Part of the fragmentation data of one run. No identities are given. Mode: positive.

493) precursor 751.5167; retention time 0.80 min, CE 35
751.5163 999
621.2199 141
567.4098 134
596.3983 134
410.8602 125
225.8930 120
277.7813 114
217.1517 107
610.2506 107
343.1048 101
183.9176 100
173.9536 91
156.0191 89
116.0023 78
92.0607 61

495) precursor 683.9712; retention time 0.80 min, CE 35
89.0594 999
263.9730 456
585.6362 442
333.0869 439
91.0570 438
155.0224 436
647.3812 436
190.8972 432
536.5816 428
165.8823 426
321.0894 423
335.3445 421
312.2804 413
99.0752 399
407.0940 389

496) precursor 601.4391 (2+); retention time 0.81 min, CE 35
173.4568 999
173.4663 584
133.0855 453
177.1119 202
986.1281 187
417.2597 185
164.9204 164
330.9084 160
134.0887 156
603.4077 155
295.6330 151
905.0281 145
425.2372 145
248.4980 144
177.7153 140
267.5250 136
266.1825 127
252.4604 126

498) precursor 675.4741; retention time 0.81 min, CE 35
89.0595 999
216.2605 584
311.8142 478
124.9800 434
81.0670 431
98.0391 427
258.8849 419
136.9739 412
315.9359 401

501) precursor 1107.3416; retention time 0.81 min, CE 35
760.1376 999
629.5962 977
572.4647 865
586.9166 824
308.6882 818
440.8100 763
251.1003 728
272.2044 717
277.0789 694
116.0210 678
158.9546 658
115.8759 536

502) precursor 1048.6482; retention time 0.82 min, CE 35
415.0621 999
437.0573 937
650.2216 907
467.7561 887
144.0406 689
167.2075 660
122.0539 521

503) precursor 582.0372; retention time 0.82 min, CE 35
89.0595 999
133.0860 679
474.8056 560
75.0086 539
418.8761 535
483.9855 450
230.8298 440
76.9837 436
163.0252 435
437.9761 413
113.1202 403

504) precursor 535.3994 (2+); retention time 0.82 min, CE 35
173.4581 999
133.0856 210
173.4676 202
177.1121 93
221.1375 85
697.3334 63
221.8148 63
428.2617 62
780.1828 56
329.6396 55
257.4418 53
156.0881 52
145.3728 49
153.0255 48
169.1157 45
137.8607 42
126.7354 41
109.2138 41

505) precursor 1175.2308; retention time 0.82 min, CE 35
232.8723 999
820.2820 993
1034.7200 891
334.7562 878
1079.8198 864
430.1550 829
179.0049 662
145.0612 640
137.8797 582
139.1741 538

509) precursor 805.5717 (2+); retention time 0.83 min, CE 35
173.4617 999
842.6640 69
258.3208 55
251.6247 55
169.9561 54
228.0095 50
175.4973 48
149.9547 47
134.0054 47
155.3009 46
136.6603 45
142.9557 41

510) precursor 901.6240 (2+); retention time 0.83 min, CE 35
173.4597 999
603.5336 288
469.8622 74
615.3907 71
832.1407 68
1139.7585 66
769.3123 66
727.2289 65
278.4958 65
725.8012 64
1094.1266 63
309.0793 63
653.6006 62
401.5130 61
489.8981 59
158.2071 53
153.5381 47
150.7786 46

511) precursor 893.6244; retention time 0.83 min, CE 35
588.7028 999
355.8208 922
488.1152 902
540.8770 819
209.2503 785
225.0680 732
168.9578 692
140.1237 601
114.9161 481

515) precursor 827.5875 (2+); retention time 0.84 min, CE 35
173.4566 999
173.4661 626
1621.3553 189
1609.1061 175
695.7385 173
1017.0973 162
174.9152 159
715.3429 156
218.8829 155
277.1918 149
450.7627 146
197.8951 137
198.5882 122
138.8222 121
144.9615 109
144.1754 103

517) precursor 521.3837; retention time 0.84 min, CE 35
89.0596 999
133.0857 973
121.0802 797
242.8651 794
95.9286 793
218.1589 770
168.0625 758
231.8992 752

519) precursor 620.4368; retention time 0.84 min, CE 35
620.4398 999
603.4092 541
89.0595 533
133.0857 446
277.2164 392
233.1902 210
491.2854 188
562.8430 188
284.1181 187
195.2370 159
244.1150 158

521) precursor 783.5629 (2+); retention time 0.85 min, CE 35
173.4617 999
593.9064 100
1317.4612 99
1331.7831 99
190.5173 98
466.6839 97
258.9622 89
379.8146 86
1332.6385 84
400.3542 83
196.1101 82
438.9219 82
181.5657 81
333.9182 79
318.5682 79
393.4153 77
164.2545 71
244.6237 67

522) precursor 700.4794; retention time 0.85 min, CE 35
89.0601 999
133.0863 685
177.1134 512
315.1786 312
221.1376 304
433.7602 301
86.9454 246

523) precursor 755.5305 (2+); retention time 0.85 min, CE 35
173.4624 999
147.3615 490
147.3521 251
147.3719 219
147.3808 185
1346.2655 161
303.1046 157
506.1456 154
436.1850 154
435.6621 146
251.5470 143
497.4940 141
147.3422 140
151.2288 134
147.4073 131
380.3682 131
192.2421 115
167.0304 111

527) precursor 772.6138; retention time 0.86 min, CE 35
133.0854 999
89.0594 786
331.0923 560
240.8883 526
322.3831 511
178.1448 500
212.9071 484
361.1195 469
111.9745 362
129.1151 328
99.0217 271

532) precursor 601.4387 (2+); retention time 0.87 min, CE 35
173.4581 999
133.0856 318
173.4678 226
417.2594 160
177.1121 132
436.7597 121
238.7730 114
117.0908 112
334.2590 109
326.0642 109
240.8716 101
248.5968 99
167.7102 99
359.2368 98
153.9404 98
211.4769 96
147.9769 93
180.0534 92

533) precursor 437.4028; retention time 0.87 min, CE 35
164.9202 999
232.9074 450
246.0610 296
186.8673 261
336.0254 253
340.6743 243
207.0072 205

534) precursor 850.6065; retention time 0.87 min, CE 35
353.7119 999
746.3929 961
176.1315 934
259.8984 778
163.9725 696
213.0523 670
141.1575 666
95.0206 550

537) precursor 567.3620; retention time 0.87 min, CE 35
372.2647 999
413.4420 945
89.0595 896
294.8776 886
481.3113 858
102.0614 857
81.9577 855
331.3127 819
260.1078 803
357.7174 794
407.0450 760

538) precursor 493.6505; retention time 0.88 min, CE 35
89.0595 999
254.8414 756
73.0282 719
393.2590 581
372.2253 555
382.4598 553
105.9349 549
78.9786 522

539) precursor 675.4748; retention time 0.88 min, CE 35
89.0595 999
468.3383 567
133.0856 559
348.2483 522
106.8957 520
87.8745 501
99.8945 496
236.0802 494
117.0911 480

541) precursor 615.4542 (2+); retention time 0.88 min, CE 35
173.4603 999
147.3593 430
147.3489 237
147.3793 189
133.0856 164
147.3406 158
1069.2214 158
1016.4928 156
1178.8881 155
147.3702 152
255.7130 141
338.6508 139
311.8958 136
429.0974 135
451.0587 135
795.3985 132
344.9470 125
134.0887 113

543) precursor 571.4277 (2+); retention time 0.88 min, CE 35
173.4622 999
133.0855 396
573.3593 195
177.1120 177
373.2344 175
555.4340 173
368.8223 134
134.0885 122
372.2315 113
705.9066 92
976.0542 83
276.3616 79
156.1894 79
250.9294 77
178.1148 72
153.4084 72
129.8306 71
107.4107 58

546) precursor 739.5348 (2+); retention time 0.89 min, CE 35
173.4560 999
173.4657 958
1072.2179 208
364.6682 188
331.6729 171
1241.1396 170
150.6830 160
235.0053 145
234.7807 139
160.7337 128
159.2444 128
135.9860 125
133.0998 109

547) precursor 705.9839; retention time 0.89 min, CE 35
263.9405 999
336.2882 934
442.0642 931
237.0764 928
316.3819 918
338.4077 898
138.0955 885

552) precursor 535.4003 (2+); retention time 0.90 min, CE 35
173.4591 999
133.0855 535
177.1120 204
608.3761 115
440.6486 94
615.3597 93
161.7276 83
221.1375 80
161.3278 71
105.2838 62
114.2025 58
108.3444 51

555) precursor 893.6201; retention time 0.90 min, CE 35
443.1150 999
393.2596 976
291.9797 955
359.6982 955
447.7626 940
194.8123 855
190.8952 849
150.0815 754
178.9172 753
114.8870 702
136.1715 680
142.0152 638
109.8578 528
94.9235 430

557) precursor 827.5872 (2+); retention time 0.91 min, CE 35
173.4637 999
173.4547 234
717.3559 132
1353.2501 113
907.9745 104
386.5123 103
343.0536 95
177.4069 93
193.5316 91
309.1694 90
380.6711 89
212.4259 87
142.1896 84
141.0081 82
139.0498 77
144.5582 77

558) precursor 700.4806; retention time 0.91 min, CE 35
89.0600 999
133.0861 494
177.1128 390
87.0444 328
432.6502 258
434.8962 256
610.2582 245
237.7361 242
219.0594 234
534.4941 232
344.0421 231

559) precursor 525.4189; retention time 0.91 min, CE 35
89.0595 999
164.9200 456
133.0855 375
386.0606 338
459.7890 282
511.2527 281

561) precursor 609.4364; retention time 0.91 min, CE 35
226.9327 999
166.1944 977
487.6778 941
440.4478 931
101.0619 904
422.1565 890
257.8467 836
433.1455 836
93.9469 830
357.9105 799

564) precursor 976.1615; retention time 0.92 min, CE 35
699.2657 999
922.5990 993
928.3602 961
217.7700 954
216.1822 874
284.2979 796
129.9031 783
324.0811 765
133.0754 660
148.0936 582
157.0577 573

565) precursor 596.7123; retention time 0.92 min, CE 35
89.0594 999
133.0858 685
124.8462 362
142.1100 318
121.0867 266

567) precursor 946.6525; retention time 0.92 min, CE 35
406.3675 999
457.3681 939
133.0857 906
254.2566 889
346.2091 869
291.9041 840
147.9551 719
131.0907 575
109.8875 525

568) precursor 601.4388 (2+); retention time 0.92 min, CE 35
173.4655 999
173.4555 861
133.0856 744
177.1113 280
585.4479 240
1109.4657 202
1195.5369 199
984.6694 196
821.5586 191
477.6309 188
200.9866 183
317.2600 179
467.3429 171
213.1506 162
179.1313 156
120.4318 147
162.5240 140
143.6029 139

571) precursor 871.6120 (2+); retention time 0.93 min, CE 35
173.4656 999
173.4559 945
147.3541 873
147.3648 508
871.6174 435
147.3744 370
1202.2523 326
692.6915 322
1166.6700 311
147.3838 309
444.4090 303
312.0634 301
457.1320 290
1148.8196 281
202.5063 277
542.5167 274
533.3157 273
229.8857 259

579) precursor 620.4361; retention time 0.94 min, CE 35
620.4395 999
89.0595 523
603.4088 344
133.0855 303
321.2418 203
225.9305 192
492.7254 190
98.1271 175
160.1475 171
208.2616 170
120.9416 167
230.8185 166
133.8610 161
177.1119 159
121.0646 158
264.8428 155

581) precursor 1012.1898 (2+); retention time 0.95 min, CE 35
173.4588 999
393.7566 79
1068.4144 74
587.7379 72
696.9466 70
481.5948 70
722.2024 67
546.9397 66
361.1227 65
896.5081 63
191.0698 58
163.6625 52
182.7315 50

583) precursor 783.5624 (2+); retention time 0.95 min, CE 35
173.4647 999
147.3614 710
173.4554 524
147.3510 341
147.3708 322
363.4573 245
736.4562 244
236.3271 243
178.6637 237
252.2789 233
147.3320 228
162.7741 183
147.3810 170
147.3424 157

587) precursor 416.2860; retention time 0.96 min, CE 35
124.0796 999
133.0857 965
153.0566 899
194.1971 791
404.4930 787
99.0557 781
180.0418 781
135.9431 764
202.1351 751
76.9310 702

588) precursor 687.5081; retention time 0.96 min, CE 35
89.0594 999
87.0439 480
272.1368 457
568.1050 440
134.8530 439
550.2906 423

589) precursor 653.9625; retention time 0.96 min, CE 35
624.5939 999
188.0248 948
408.0172 936
94.9209 933
106.9534 879

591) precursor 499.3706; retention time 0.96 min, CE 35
362.8656 999
133.0858 958
164.9199 902
294.8771 821
89.0595 695
189.9899 488
290.3066 478
96.8611 450
283.1776 439
172.9612 431
167.0208 412
95.0013 402
82.0766 398

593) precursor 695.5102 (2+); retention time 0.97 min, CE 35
173.4604 999
133.0853 111
537.1207 92
742.4570 86
461.6424 82
1330.3287 82
1075.1730 81
647.4703 77
647.4047 76
302.4385 71
509.2104 71
835.4565 70
971.0999 70
602.9045 69
581.6230 69
436.2986 65
213.0870 65
167.6852 60

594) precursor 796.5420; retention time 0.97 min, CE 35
796.5426 999
227.1997 413
405.2909 249
531.2336 245
364.8021 210
272.1752 209
337.6702 206
344.1749 205
145.9510 184
122.1276 151
104.9017 142

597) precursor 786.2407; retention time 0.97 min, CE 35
162.0011 999
460.1218 944
225.9136 933
265.9915 888
242.2382 880
162.8200 864
220.2194 851
280.1999 821
261.2470 816
112.9190 649

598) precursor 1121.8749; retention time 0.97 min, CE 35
173.4626 999
173.4535 125
970.4174 57
607.3549 56
133.2985 43
144.9012 37
135.2165 36
109.2600 28

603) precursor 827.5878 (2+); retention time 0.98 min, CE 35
173.4575 999
173.4668 257
614.7882 129
1417.0740 122
1019.0653 120
1467.9423 106
421.6476 105
1297.5984 103
295.6300 94
841.0374 93
207.0890 90
167.9993 89
332.4935 85
149.4485 77
194.2568 75
136.7986 72
146.6199 71
137.9525 66

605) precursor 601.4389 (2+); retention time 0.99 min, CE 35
173.4622 999
133.0855 519
417.2606 183
177.1119 179
585.4436 142
299.7393 125
1197.2928 120
191.3477 116
693.6722 115
277.4120 112
304.2396 106
248.3906 105
246.3149 103
284.3680 101
134.0889 100
277.0593 98
221.1382 98
120.3523 97

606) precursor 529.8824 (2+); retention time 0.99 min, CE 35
173.4637 999
173.4546 237
291.6066 226
133.0853 221
963.8366 185
1056.1704 175
289.2306 171
584.5045 166
483.4359 164
220.5439 155
133.2540 147
144.6067 135
151.6100 133
143.7858 128
126.3175 122
142.4972 114
118.0575 110
119.5079 104

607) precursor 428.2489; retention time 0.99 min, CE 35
169.7955 999
418.9193 947
242.2645 938
333.9642 931
344.9444 929
144.0761 838

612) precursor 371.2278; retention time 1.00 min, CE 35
129.0542 999
101.0593 703
111.0439 546
268.2620 513
313.1219 432
284.7430 412
78.8926 374
86.9631 371

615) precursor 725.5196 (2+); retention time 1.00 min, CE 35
173.4612 999
133.0854 231
177.1121 101
717.5166 85
1067.6727 74
651.4355 71
1434.9003 71
1449.8798 66
468.4993 64
528.1628 64
403.4053 63
234.3374 63
400.0734 63
647.6850 60
752.2474 57
157.3689 56
177.9789 55
226.2615 55

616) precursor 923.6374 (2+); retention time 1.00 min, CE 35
173.4627 999
814.7525 92
1841.2753 75
259.6261 71
376.6292 68
345.2085 68
330.4247 67
368.3473 64
182.9792 55
149.8693 47
161.2555 46

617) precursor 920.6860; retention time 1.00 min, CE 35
238.8502 999
186.0775 967
133.0851 932
117.0903 840
174.1758 839
104.0718 634

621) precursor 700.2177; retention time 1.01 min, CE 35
89.0600 999
133.0859 643
620.6941 423
431.8262 420
683.5286 404
650.0434 392
101.1097 383
164.7950 378
513.1148 372
289.1640 363
394.7866 349
294.8963 331
98.8671 330
286.9124 322

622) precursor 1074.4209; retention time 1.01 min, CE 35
324.9998 999
604.3782 960
511.5396 954
329.7224 935
224.2592 919
502.8699 894
213.9972 869
138.8389 732
142.1772 674
133.8604 612

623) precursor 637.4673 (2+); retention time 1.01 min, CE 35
173.4586 999
300.6519 142
1041.7198 138
329.8110 134
959.8541 130
1243.8376 126
216.1699 126
1079.0640 125
594.7781 122
302.5831 120
178.9845 118
367.8746 117
688.6016 117
133.0858 115
481.7246 114
729.0452 114
461.3268 113
908.8527 110

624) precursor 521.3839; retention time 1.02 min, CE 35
89.0594 999
177.1123 567
133.0859 552
283.2008 449
142.9032 417
105.0696 407
355.4371 405
363.2692 386
265.9942 360

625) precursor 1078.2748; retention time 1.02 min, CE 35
486.4257 999
844.1342 977
285.6854 896
205.0555 893
132.9062 641
116.1066 593

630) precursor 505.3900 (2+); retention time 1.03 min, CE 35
173.4606 999
164.9204 132
133.0856 127
622.5759 121
555.4843 117
363.2256 116
669.5850 109
146.8209 104
284.7797 102
203.5716 100
234.8676 97
287.8962 95
198.6949 94
136.0006 85
125.0255 82
110.8217 62
102.2170 59
105.0408 59

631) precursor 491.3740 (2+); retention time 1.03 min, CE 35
173.4626 999
147.3575 496
288.9215 478
147.3673 264
493.3121 259
133.0857 242
147.3781 181
177.1112 178
592.2766 166
851.0107 155
610.8997 151
153.9656 150
511.0124 148
675.7825 146
444.2177 142
284.9574 142
188.3793 138
296.6166 137

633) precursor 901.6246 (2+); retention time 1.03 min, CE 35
173.4622 999
603.5329 187
1371.2698 71
398.3146 59
248.6309 59
271.8618 58
362.6869 58
363.5224 56
161.6432 50
180.7596 50
174.8114 49
164.6423 47
197.1776 47
161.3776 45

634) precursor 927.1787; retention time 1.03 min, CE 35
771.2386 999
499.5415 941
287.2765 891
215.7719 770
511.8924 756
118.8870 502
121.1383 475
94.9925 351

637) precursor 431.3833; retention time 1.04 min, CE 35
294.8777 999
164.9200 995
90.9764 381
158.9640 380
226.8903 289
196.1580 278
287.7132 263
89.1179 247
95.1233 240

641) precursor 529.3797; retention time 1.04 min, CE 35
133.0853 999
89.0594 683
96.9615 447
181.0203 440
408.1716 432
484.8184 431
508.5092 387
275.8673 381
350.8730 374
103.8773 354

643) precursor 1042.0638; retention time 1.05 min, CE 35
810.4777 999
755.2786 941
750.1497 915
162.0244 865
452.7992 859
454.0117 853
736.0460 812
361.3625 772
196.0732 751
133.0853 749
225.0740 741
195.1518 724
187.1771 701
191.9064 690
126.8403 603
108.1343 563

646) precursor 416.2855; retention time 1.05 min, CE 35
89.0593 999
371.2258 782
259.9595 662
111.0437 457

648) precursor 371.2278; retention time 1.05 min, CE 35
111.0437 999
129.0542 956
188.8745 524
301.1131 513
101.0594 511
143.9305 468
318.3417 463
307.8120 428
164.9191 418
126.1689 396

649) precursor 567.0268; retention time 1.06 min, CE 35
133.0856 999
164.9198 972
546.4695 741
294.8765 713
307.0764 628
114.9903 559

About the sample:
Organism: Homo sapiens
Mass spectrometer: Obitrap ID-X Tribrid
Run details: material: tibial bone; time: 219 days post-mortem; method: reversed-phase C18, positive ESI, lipidomics; clinical group: deceased body donor; decomposition stage: Skeletonised
Project: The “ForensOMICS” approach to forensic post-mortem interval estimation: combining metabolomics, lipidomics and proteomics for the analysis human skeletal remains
